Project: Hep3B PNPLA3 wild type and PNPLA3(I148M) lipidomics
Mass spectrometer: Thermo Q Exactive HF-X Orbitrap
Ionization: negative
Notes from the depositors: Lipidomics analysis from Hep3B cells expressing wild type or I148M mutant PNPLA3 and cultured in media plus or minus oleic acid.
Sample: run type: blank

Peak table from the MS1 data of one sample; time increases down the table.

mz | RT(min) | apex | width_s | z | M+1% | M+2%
486.0027 | 17.75 | 3.3e4 | 24 | - | - | -
204.0546 | 17.75 | 3.1e4 | 5 | - | - | -
1097.8586 | 17.75 | 3.0e4 | 9 | - | - | -
384.9210 | 17.75 | 2.7e4 | 23 | - | - | -
440.8891 | 17.75 | 2.6e4 | 17 | - | - | -
628.5971 | 17.75 | 2.6e4 | 21 | - | - | -
371.9009 | 17.75 | 2.6e4 | 20 | - | - | -
248.8888 | 17.76 | 4.2e4 | 20 | - | - | -
1680.2577 | 17.76 | 3.9e4 | 30 | - | - | -
302.8291 | 17.76 | 3.2e4 | 21 | - | - | -
601.5235 | 17.76 | 2.4e4 | 4 | - | - | -
621.4793 | 17.76 | 2.2e4 | 8 | - | - | -
364.8806 | 17.76 | 2.0e4 | 15 | - | - | -
619.5281 | 17.78 | 3.0e4 | 21 | - | - | -
724.8734 | 17.78 | 2.9e4 | 18 | - | - | -
407.1691 | 17.78 | 2.4e4 | 22 | - | - | -
610.5865 | 17.78 | 2.2e4 | 10 | - | - | -
572.9245 | 17.78 | 2.2e4 | 20 | - | - | -
1044.8573 | 17.79 | 4.1e4 | 25 | - | - | -
770.5747 | 17.79 | 4.0e4 | 39 | - | - | -
1473.2719 | 17.79 | 3.5e4 | 19 | - | - | -
1644.2318 | 17.79 | 2.5e4 | 11 | - | - | -
471.4042 | 17.79 | 2.3e4 | 32 | - | - | -
239.9028 | 17.79 | 2.2e4 | 22 | - | - | -
1470.2742 | 17.81 | 4.2e4 | 25 | 1 | 119 | -
1443.1890 | 17.81 | 3.5e4 | 21 | - | - | -
605.5132 | 17.81 | 3.2e4 | 28 | - | - | -
773.6415 | 17.81 | 2.9e4 | 25 | - | - | -
1008.9007 | 17.81 | 2.8e4 | 14 | - | - | -
629.4424 | 17.81 | 2.7e4 | 4 | - | - | -
404.9294 | 17.81 | 2.4e4 | 23 | - | - | -
648.5137 | 17.82 | 2.8e4 | 17 | - | - | -
302.8330 | 17.82 | 2.5e4 | 14 | - | - | -
1002.8445 | 17.82 | 2.1e4 | 9 | - | - | -
815.5638 | 17.84 | 2.6e4 | 26 | - | - | -
226.9110 | 17.84 | 2.5e4 | 20 | - | - | -
782.6109 | 17.85 | 3.2e4 | 23 | - | - | -
592.5759 | 17.85 | 3.0e4 | 17 | - | - | -
1621.2894 | 17.85 | 2.6e4 | 17 | - | - | -
217.1120 | 17.85 | 2.2e4 | 7 | - | - | -
1081.8639 | 17.85 | 2.1e4 | 8 | - | - | -
707.6921 | 17.87 | 2.6e4 | 7 | - | - | -
525.4908 | 17.87 | 2.6e4 | 8 | - | - | -
540.5082 | 17.87 | 2.5e4 | 8 | - | - | -
606.9472 | 17.87 | 2.3e4 | 13 | - | - | -
260.0356 | 17.87 | 2.0e4 | 7 | - | - | -
1001.8410 | 17.88 | 2.8e4 | 6 | - | - | -
499.1565 | 17.88 | 2.4e4 | 11 | - | - | -
486.4230 | 17.88 | 2.3e4 | 5 | - | - | -
688.4690 | 17.88 | 2.1e4 | 9 | - | - | -
1682.2571 | 17.90 | 4.6e4 | 58 | - | - | -
1018.8413 | 17.90 | 3.9e4 | 13 | - | - | -
1531.2398 | 17.90 | 3.6e4 | 12 | - | - | -
650.8686 | 17.90 | 2.9e4 | 13 | - | - | -
685.5882 | 17.90 | 2.7e4 | 18 | - | - | -
1312.1295 | 17.90 | 2.6e4 | 8 | - | - | -
242.4977 | 17.90 | 2.5e4 | 10 | - | - | -
498.9162 | 17.90 | 2.5e4 | 5 | - | - | -
703.5910 | 17.90 | 2.5e4 | 11 | - | - | -
1622.2882 | 17.90 | 2.4e4 | 10 | - | - | -
1590.2049 | 17.90 | 2.3e4 | 4 | - | - | -
299.2591 | 17.90 | 2.1e4 | 6 | - | - | -
216.9806 | 17.90 | 2.0e4 | 9 | - | - | -
1442.1897 | 17.91 | 4.3e4 | 61 | - | - | -
665.6464 | 17.91 | 2.9e4 | 6 | - | - | -
472.9168 | 17.91 | 2.8e4 | 23 | - | - | -
579.5361 | 17.91 | 2.5e4 | 11 | - | - | -
396.8908 | 17.91 | 2.4e4 | 14 | - | - | -
285.2073 | 17.91 | 2.4e4 | 13 | - | - | -
607.5685 | 17.92 | 2.8e4 | 6 | - | - | -
743.6319 | 17.92 | 2.5e4 | 16 | - | - | -
271.2283 | 17.92 | 2.3e4 | 7 | - | - | -
1585.2653 | 17.92 | 2.3e4 | 11 | - | - | -
570.5178 | 17.92 | 2.1e4 | 4 | - | - | -
248.8903 | 17.94 | 2.8e4 | 10 | - | - | -
462.3229 | 17.95 | 2.5e4 | 7 | - | - | -
685.5057 | 17.95 | 2.3e4 | 7 | - | - | -
288.9918 | 17.95 | 2.0e4 | 8 | - | - | -
1681.2577 | 17.97 | 5.3e4 | 54 | - | - | -
525.5165 | 17.97 | 4.7e4 | 46 | - | - | -
711.6878 | 17.97 | 2.5e4 | 6 | - | - | -
210.9160 | 17.97 | 2.0e4 | 4 | - | - | -
221.1544 | 17.98 | 3.0e4 | 32 | - | - | -
215.0922 | 17.98 | 2.4e4 | 11 | - | - | -
675.6658 | 17.98 | 2.3e4 | 14 | - | - | -
510.8821 | 17.98 | 2.0e4 | 9 | - | - | -
249.0302 | 18.00 | 4.2e4 | 25 | - | - | -
224.0273 | 18.00 | 3.2e4 | 5 | - | - | -
1623.2893 | 18.00 | 2.6e4 | 12 | - | - | -
1620.2894 | 18.00 | 2.5e4 | 10 | - | - | -
680.6646 | 18.00 | 2.4e4 | 8 | - | - | -
619.5272 | 18.00 | 2.3e4 | 15 | - | - | -
204.0410 | 18.00 | 2.2e4 | 24 | - | - | -
235.0848 | 18.00 | 2.2e4 | 11 | - | - | -
581.1385 | 18.00 | 2.1e4 | 11 | - | - | -
1856.4468 | 18.01 | 6.9e4 | 5 | 1 | 137 | -
204.6081 | 18.01 | 5.7e4 | 5 | - | - | -
204.4972 | 18.01 | 5.6e4 | 4 | - | - | -
204.7193 | 18.01 | 5.5e4 | 5 | - | - | -
212.2735 | 18.01 | 5.3e4 | 5 | - | - | -
204.8303 | 18.01 | 5.0e4 | 4 | - | - | -
212.1624 | 18.01 | 5.0e4 | 5 | 3 | 61 | -
297.0470 | 18.01 | 4.8e4 | 5 | - | - | -
212.3847 | 18.01 | 3.5e4 | 5 | - | - | -
514.4541 | 18.01 | 3.2e4 | 14 | - | - | -
250.1092 | 18.01 | 2.5e4 | 6 | - | - | -
591.4971 | 18.03 | 4.8e4 | 23 | - | - | -
240.0588 | 18.03 | 4.2e4 | 4 | - | - | -
248.8865 | 18.03 | 4.1e4 | 14 | - | - | -
212.0516 | 18.03 | 4.0e4 | 4 | - | - | -
207.0883 | 18.03 | 4.0e4 | 15 | - | - | -
328.9035 | 18.03 | 3.5e4 | 77 | - | - | -
231.9852 | 18.03 | 2.3e4 | 15 | - | - | -
550.5289 | 18.04 | 4.6e4 | 15 | - | - | -
716.6169 | 18.04 | 3.8e4 | 36 | - | - | -
840.6216 | 18.04 | 3.8e4 | 26 | - | - | -
761.6042 | 18.04 | 3.5e4 | 36 | - | - | -
649.6163 | 18.04 | 2.8e4 | 40 | - | - | -
718.5748 | 18.04 | 2.3e4 | 18 | - | - | -
1081.8682 | 18.04 | 2.1e4 | 12 | - | - | -
529.4719 | 18.06 | 2.7e4 | 11 | - | - | -
227.9667 | 18.06 | 2.0e4 | 7 | - | - | -
650.5167 | 18.07 | 6.8e4 | 15 | - | - | -
430.0691 | 18.07 | 4.3e4 | 23 | - | - | -
778.6371 | 18.07 | 4.2e4 | 27 | - | - | -
294.1794 | 18.07 | 3.2e4 | 54 | - | - | -
764.6080 | 18.07 | 3.1e4 | 10 | - | - | -
542.4863 | 18.07 | 3.0e4 | 47 | - | - | -
657.4750 | 18.07 | 2.9e4 | 18 | - | - | -
773.6424 | 18.07 | 2.8e4 | 25 | - | - | -
239.1287 | 18.07 | 2.4e4 | 27 | - | - | -
825.6334 | 18.07 | 2.1e4 | 6 | - | - | -
243.1236 | 18.07 | 2.0e4 | 18 | - | - | -
761.4861 | 18.09 | 2.6e4 | 9 | - | - | -
629.4426 | 18.09 | 2.5e4 | 11 | - | - | -
386.9395 | 18.09 | 2.5e4 | 7 | - | - | -
229.0898 | 18.09 | 2.3e4 | 12 | - | - | -
677.6460 | 18.09 | 2.1e4 | 9 | - | - | -
713.5378 | 18.10 | 3.7e4 | 25 | - | - | -
404.9293 | 18.10 | 2.8e4 | 12 | - | - | -
216.9807 | 18.10 | 2.5e4 | 7 | - | - | -
715.4990 | 18.12 | 3.8e4 | 9 | - | - | -
1107.8903 | 18.12 | 2.7e4 | 6 | - | - | -
407.1688 | 18.12 | 2.5e4 | 22 | - | - | -
815.5646 | 18.12 | 2.1e4 | 6 | - | - | -
330.0361 | 18.14 | 2.7e4 | 8 | - | - | -
228.9633 | 18.14 | 2.6e4 | 18 | - | - | -
1039.9030 | 18.15 | 5.3e4 | 6 | 1 | 70 | -
795.5877 | 18.15 | 3.2e4 | 9 | - | - | -
845.5972 | 18.15 | 2.8e4 | 7 | - | - | -
213.9823 | 18.15 | 2.6e4 | 48 | - | - | -
651.5188 | 18.15 | 2.0e4 | 6 | - | - | -
410.9515 | 18.17 | 2.6e4 | 8 | - | - | -
384.9210 | 18.17 | 2.6e4 | 27 | - | - | -
565.5200 | 18.17 | 2.5e4 | 6 | - | - | -
248.9797 | 18.17 | 2.4e4 | 13 | - | - | -
280.8983 | 18.18 | 2.9e4 | 14 | - | - | -
540.9053 | 18.18 | 2.6e4 | 8 | - | - | -
371.9008 | 18.18 | 2.6e4 | 7 | - | - | -
215.1286 | 18.20 | 3.2e4 | 120 | - | - | -
1442.1892 | 18.20 | 3.1e4 | 9 | - | - | -
691.5545 | 18.20 | 3.1e4 | 10 | - | - | -
688.9571 | 18.20 | 2.5e4 | 23 | - | - | -
1928.2526 | 18.21 | 3.0e4 | 9 | - | - | -
521.4939 | 18.21 | 2.8e4 | 15 | - | - | -
679.5503 | 18.21 | 2.6e4 | 10 | - | - | -
498.9172 | 18.21 | 2.0e4 | 35 | - | - | -
274.0880 | 18.23 | 2.3e4 | 11 | - | - | -
302.8325 | 18.23 | 2.3e4 | 16 | - | - | -
243.9467 | 18.24 | 3.4e4 | 84 | - | - | -
212.9987 | 18.24 | 3.1e4 | 25 | - | - | -
782.6122 | 18.24 | 3.0e4 | 11 | - | - | -
294.9822 | 18.24 | 2.6e4 | 22 | - | - | -
462.8802 | 18.24 | 2.3e4 | 11 | - | - | -
1908.4411 | 18.26 | 7.2e4 | 5 | 1 | 55 | -
212.8327 | 18.26 | 5.7e4 | 5 | - | - | -
212.9435 | 18.26 | 5.4e4 | 5 | - | - | -
213.0547 | 18.26 | 5.2e4 | 6 | - | - | -
220.4981 | 18.26 | 3.5e4 | 5 | - | - | -
224.0274 | 18.26 | 3.3e4 | 4 | - | - | -
297.0470 | 18.26 | 2.9e4 | 5 | - | - | -
220.3873 | 18.26 | 2.8e4 | 4 | - | - | -
566.9044 | 18.26 | 2.7e4 | 9 | - | - | -
229.1080 | 18.26 | 2.5e4 | 25 | - | - | -
678.6847 | 18.26 | 2.4e4 | 11 | - | - | -
1783.1818 | 18.26 | 2.3e4 | 8 | - | - | -
578.8690 | 18.26 | 2.0e4 | 7 | - | - | -
1931.4681 | 18.27 | 6.1e4 | 5 | 1 | 147 | -
1904.4456 | 18.27 | 5.3e4 | 4 | 1 | 116 | -
564.5443 | 18.27 | 3.9e4 | 44 | - | - | -
540.5084 | 18.27 | 3.7e4 | 16 | - | - | -
229.1443 | 18.27 | 3.1e4 | 127 | - | - | -
359.0709 | 18.27 | 2.9e4 | 25 | - | - | -
1683.2575 | 18.27 | 2.8e4 | 17 | - | - | -
705.7130 | 18.27 | 2.7e4 | 15 | - | - | -
280.9666 | 18.27 | 2.6e4 | 10 | - | - | -
297.1619 | 18.27 | 2.6e4 | 36 | - | - | -
215.0045 | 18.27 | 2.5e4 | 33 | - | - | -
608.8933 | 18.27 | 2.5e4 | 5 | - | - | -
340.2034 | 18.27 | 2.5e4 | 15 | - | - | -
242.4977 | 18.29 | 4.4e4 | 15 | - | - | -
740.6784 | 18.29 | 2.9e4 | 8 | - | - | -
732.6257 | 18.29 | 2.7e4 | 11 | - | - | -
271.2280 | 18.29 | 2.7e4 | 23 | - | - | -
640.5958 | 18.29 | 2.5e4 | 15 | - | - | -
634.6223 | 18.29 | 2.5e4 | 10 | - | - | -
592.5758 | 18.29 | 2.5e4 | 12 | - | - | -
215.0922 | 18.29 | 2.5e4 | 19 | - | - | -
722.5894 | 18.32 | 3.3e4 | 8 | - | - | -
593.5529 | 18.32 | 3.1e4 | 17 | - | - | -
250.9813 | 18.32 | 2.1e4 | 6 | - | - | -
1621.2883 | 18.33 | 3.0e4 | 26 | - | - | -
706.5793 | 18.33 | 2.3e4 | 11 | - | - | -
811.5816 | 18.35 | 4.3e4 | 15 | - | - | -
514.4546 | 18.35 | 4.0e4 | 12 | - | - | -
1044.8568 | 18.35 | 3.3e4 | 15 | - | - | -
243.1601 | 18.35 | 3.3e4 | 126 | - | - | -
687.4664 | 18.35 | 3.2e4 | 12 | - | - | -
679.5505 | 18.35 | 3.0e4 | 7 | - | - | -
239.1287 | 18.35 | 2.9e4 | 35 | - | - | -
247.8192 | 18.35 | 2.3e4 | 15 | - | - | -
396.8910 | 18.35 | 2.1e4 | 8 | - | - | -
529.4713 | 18.35 | 2.1e4 | 8 | - | - | -
373.0503 | 18.35 | 2.0e4 | 6 | - | - | -
692.8562 | 18.36 | 3.5e4 | 63 | - | - | -
1680.2586 | 18.36 | 2.4e4 | 12 | - | - | -
300.9199 | 18.36 | 2.1e4 | 37 | - | - | -
336.9416 | 18.36 | 2.1e4 | 32 | - | - | -
651.5188 | 18.38 | 3.3e4 | 11 | - | - | -
778.6370 | 18.38 | 3.2e4 | 9 | - | - | -
665.6463 | 18.38 | 2.6e4 | 5 | - | - | -
795.5874 | 18.38 | 2.4e4 | 6 | - | - | -
668.6273 | 18.39 | 3.6e4 | 6 | - | - | -
717.6109 | 18.39 | 3.1e4 | 53 | - | - | -
715.4987 | 18.39 | 2.7e4 | 5 | - | - | -
663.6318 | 18.39 | 2.5e4 | 42 | - | - | -
525.4907 | 18.39 | 2.2e4 | 25 | - | - | -
812.5855 | 18.41 | 3.0e4 | 11 | - | - | -
633.5456 | 18.41 | 2.5e4 | 8 | - | - | -
629.4432 | 18.41 | 2.2e4 | 9 | - | - | -
620.4823 | 18.42 | 4.5e4 | 51 | - | - | -
553.5014 | 18.42 | 3.5e4 | 28 | - | - | -
741.5702 | 18.42 | 3.1e4 | 12 | - | - | -
657.4746 | 18.42 | 2.9e4 | 10 | - | - | -
525.4514 | 18.42 | 2.7e4 | 8 | - | - | -
621.4781 | 18.42 | 2.6e4 | 46 | - | - | -
1045.8639 | 18.42 | 2.2e4 | 4 | - | - | -
499.1565 | 18.44 | 2.3e4 | 20 | - | - | -
228.9938 | 18.45 | 2.7e4 | 12 | - | - | -
608.8933 | 18.45 | 2.0e4 | 7 | - | - | -
226.9848 | 18.47 | 2.5e4 | 29 | - | - | -
724.8732 | 18.47 | 2.4e4 | 15 | - | - | -
692.7006 | 18.47 | 2.3e4 | 10 | - | - | -
401.0826 | 18.47 | 2.2e4 | 10 | - | - | -
280.9667 | 18.47 | 2.1e4 | 11 | - | - | -
273.0341 | 18.47 | 2.1e4 | 8 | - | - | -
1982.4635 | 18.48 | 5.4e4 | 5 | 1 | 64 | -
249.0307 | 18.48 | 4.8e4 | 10 | - | - | -
221.0570 | 18.48 | 4.2e4 | 4 | - | - | -
506.9818 | 18.48 | 4.0e4 | 74 | - | - | -
538.9600 | 18.48 | 3.9e4 | 45 | - | - | -
221.1681 | 18.48 | 3.9e4 | 4 | - | - | -
221.2794 | 18.48 | 3.8e4 | 4 | - | - | -
333.9382 | 18.48 | 3.0e4 | 11 | - | - | -
217.1123 | 18.48 | 3.0e4 | 11 | - | - | -
635.6037 | 18.48 | 3.0e4 | 14 | - | - | -
248.8848 | 18.48 | 2.6e4 | 12 | - | - | -
435.8940 | 18.48 | 2.4e4 | 19 | - | - | -
662.6539 | 18.48 | 2.3e4 | 6 | - | - | -
530.8671 | 18.48 | 2.2e4 | 5 | - | - | -
317.9514 | 18.48 | 2.2e4 | 24 | - | - | -
581.1385 | 18.48 | 2.1e4 | 10 | - | - | -
249.0342 | 18.50 | 5.2e4 | 50 | - | - | -
497.4396 | 18.50 | 3.1e4 | 44 | - | - | -
297.0474 | 18.50 | 3.0e4 | 8 | - | - | -
572.9246 | 18.50 | 2.9e4 | 22 | - | - | -
647.5593 | 18.50 | 2.8e4 | 15 | - | - | -
527.4477 | 18.50 | 2.3e4 | 15 | - | - | -
484.9294 | 18.50 | 2.2e4 | 20 | - | - | -
621.5853 | 18.52 | 3.2e4 | 88 | - | - | -
620.6059 | 18.52 | 2.8e4 | 10 | - | - | -
302.8330 | 18.52 | 2.6e4 | 11 | - | - | -
472.9172 | 18.52 | 2.5e4 | 37 | - | - | -
215.1285 | 18.52 | 2.4e4 | 36 | - | - | -
426.4037 | 18.53 | 3.4e4 | 83 | - | - | -
440.8891 | 18.53 | 2.7e4 | 17 | - | - | -
758.6498 | 18.53 | 2.3e4 | 11 | - | - | -
231.9854 | 18.53 | 2.1e4 | 17 | - | - | -
719.7286 | 18.55 | 3.1e4 | 14 | - | - | -
243.9468 | 18.55 | 2.5e4 | 23 | - | - | -
398.3721 | 18.55 | 2.4e4 | 13 | - | - | -
330.0361 | 18.55 | 2.4e4 | 14 | - | - | -
213.1128 | 18.55 | 2.1e4 | 8 | - | - | -
204.0410 | 18.57 | 2.7e4 | 37 | - | - | -
1311.1252 | 18.57 | 2.5e4 | 8 | - | - | -
634.6225 | 18.57 | 2.5e4 | 22 | - | - | -
593.5523 | 18.57 | 1.9e4 | 15 | - | - | -
605.5134 | 18.59 | 3.5e4 | 42 | - | - | -
619.5278 | 18.59 | 3.5e4 | 75 | - | - | -
650.8685 | 18.59 | 3.3e4 | 35 | - | - | -
610.5866 | 18.59 | 2.8e4 | 14 | - | - | -
633.5446 | 18.59 | 2.6e4 | 7 | - | - | -
340.2032 | 18.59 | 2.4e4 | 6 | - | - | -
693.6776 | 18.59 | 2.3e4 | 4 | - | - | -
718.5744 | 18.59 | 2.2e4 | 6 | - | - | -
572.8537 | 18.59 | 2.0e4 | 9 | - | - | -
210.9689 | 18.60 | 2.8e4 | 7 | - | - | -
228.9634 | 18.60 | 2.6e4 | 31 | - | - | -
643.5893 | 18.60 | 2.4e4 | 6 | - | - | -
257.1394 | 18.60 | 2.3e4 | 10 | - | - | -
713.5383 | 18.60 | 2.2e4 | 21 | - | - | -
241.1079 | 18.60 | 2.2e4 | 4 | - | - | -
596.5709 | 18.62 | 5.4e4 | 98 | - | - | -
299.2592 | 18.62 | 2.9e4 | 10 | - | - | -
684.6604 | 18.62 | 2.3e4 | 30 | - | - | -
743.6321 | 18.63 | 3.7e4 | 78 | - | - | -
653.6083 | 18.63 | 3.3e4 | 17 | - | - | -
359.0707 | 18.65 | 3.2e4 | 11 | - | - | -
299.9796 | 18.65 | 2.6e4 | 14 | - | - | -
317.9653 | 18.65 | 2.4e4 | 13 | - | - | -
214.2369 | 18.66 | 4.7e4 | 10 | - | - | -
550.5287 | 18.66 | 3.3e4 | 28 | - | - | -
474.2859 | 18.66 | 2.3e4 | 32 | - | - | -
341.0042 | 18.66 | 2.1e4 | 16 | - | - | -
248.8869 | 18.68 | 4.8e4 | 86 | - | - | -
553.5020 | 18.68 | 3.3e4 | 29 | - | - | -
488.8933 | 18.68 | 2.7e4 | 79 | - | - | -
384.9210 | 18.68 | 2.6e4 | 7 | - | - | -
257.1760 | 18.68 | 2.1e4 | 12 | - | - | -
556.8808 | 18.69 | 4.1e4 | 63 | - | - | -
371.0096 | 18.69 | 2.4e4 | 22 | - | - | -
685.5894 | 18.69 | 2.0e4 | 8 | - | - | -
795.5882 | 18.71 | 3.0e4 | 20 | - | - | -
840.6224 | 18.71 | 2.8e4 | 16 | - | - | -
294.9821 | 18.71 | 2.7e4 | 30 | - | - | -
1008.9017 | 18.71 | 2.2e4 | 13 | - | - | -
557.5022 | 18.71 | 2.1e4 | 10 | - | - | -
764.6087 | 18.72 | 2.8e4 | 19 | - | - | -
364.8803 | 18.72 | 2.6e4 | 49 | - | - | -
732.6258 | 18.72 | 2.4e4 | 5 | - | - | -
362.8755 | 18.74 | 3.5e4 | 64 | - | - | -
724.8735 | 18.74 | 2.9e4 | 13 | - | - | -
677.6485 | 18.74 | 2.0e4 | 14 | - | - | -
715.4983 | 18.75 | 2.7e4 | 19 | - | - | -
527.4477 | 18.75 | 2.4e4 | 18 | - | - | -
629.4433 | 18.75 | 2.0e4 | 15 | - | - | -
484.9288 | 18.77 | 2.8e4 | 20 | - | - | -
230.9860 | 18.78 | 2.8e4 | 16 | - | - | -
701.6150 | 18.78 | 2.2e4 | 10 | - | - | -
227.9667 | 18.78 | 2.1e4 | 15 | - | - | -
280.9667 | 18.78 | 2.1e4 | 8 | - | - | -
212.9987 | 18.78 | 2.0e4 | 18 | - | - | -
575.4346 | 18.78 | 2.0e4 | 13 | - | - | -
621.4760 | 18.80 | 2.6e4 | 7 | - | - | -
398.3722 | 18.80 | 2.2e4 | 11 | - | - | -
610.5867 | 18.80 | 2.2e4 | 12 | - | - | -
271.2280 | 18.80 | 2.0e4 | 7 | - | - | -
741.5689 | 18.81 | 3.1e4 | 12 | - | - | -
280.8985 | 18.81 | 2.4e4 | 10 | - | - | -
656.6291 | 18.83 | 3.3e4 | 22 | - | - | -
718.5745 | 18.83 | 2.2e4 | 4 | - | - | -
845.5970 | 18.83 | 2.2e4 | 12 | - | - | -
369.3375 | 18.83 | 2.1e4 | 7 | - | - | -
815.5629 | 18.83 | 2.0e4 | 6 | - | - | -
216.9807 | 18.84 | 2.5e4 | 21 | - | - | -
330.0362 | 18.84 | 2.4e4 | 12 | - | - | -
608.8934 | 18.84 | 2.2e4 | 22 | - | - | -
265.1480 | 18.86 | 4.0e4 | 98 | - | - | -
212.9646 | 18.86 | 3.6e4 | 11 | - | - | -
773.6415 | 18.86 | 3.1e4 | 32 | - | - | -
633.5450 | 18.86 | 2.7e4 | 10 | - | - | -
560.4438 | 18.86 | 2.4e4 | 5 | - | - | -
231.9248 | 18.86 | 2.4e4 | 19 | - | - | -
243.9466 | 18.86 | 2.0e4 | 8 | - | - | -
493.4629 | 18.86 | 2.0e4 | 12 | - | - | -
297.0473 | 18.89 | 2.9e4 | 17 | - | - | -
274.0879 | 18.89 | 2.5e4 | 5 | - | - | -
703.5776 | 18.89 | 2.1e4 | 7 | - | - | -
248.9450 | 18.90 | 4.8e4 | 21 | - | - | -
277.1445 | 18.90 | 2.9e4 | 50 | - | - | -
615.5031 | 18.90 | 2.6e4 | 5 | - | - | -
215.0922 | 18.90 | 2.6e4 | 22 | - | - | -
553.5474 | 18.92 | 4.3e4 | 66 | - | - | -
371.9011 | 18.92 | 3.3e4 | 50 | - | - | -
239.9028 | 18.92 | 2.8e4 | 11 | - | - | -
510.8813 | 18.92 | 2.8e4 | 61 | - | - | -
469.4259 | 18.92 | 2.7e4 | 21 | - | - | -
299.2592 | 18.92 | 2.5e4 | 20 | - | - | -
248.9796 | 18.92 | 2.1e4 | 19 | - | - | -
717.6115 | 18.93 | 4.0e4 | 18 | - | - | -
606.5916 | 18.93 | 3.2e4 | 40 | - | - | -
513.4327 | 18.93 | 2.9e4 | 8 | - | - | -
271.2281 | 18.93 | 2.8e4 | 8 | - | - | -
498.9167 | 18.93 | 2.4e4 | 11 | - | - | -
384.9484 | 18.93 | 2.1e4 | 5 | - | - | -
778.6372 | 18.95 | 3.6e4 | 43 | - | - | -
635.6024 | 18.95 | 3.4e4 | 31 | - | - | -
581.1380 | 18.95 | 3.2e4 | 11 | - | - | -
781.6080 | 18.96 | 4.1e4 | 35 | - | - | -
741.5685 | 18.96 | 3.0e4 | 4 | - | - | -
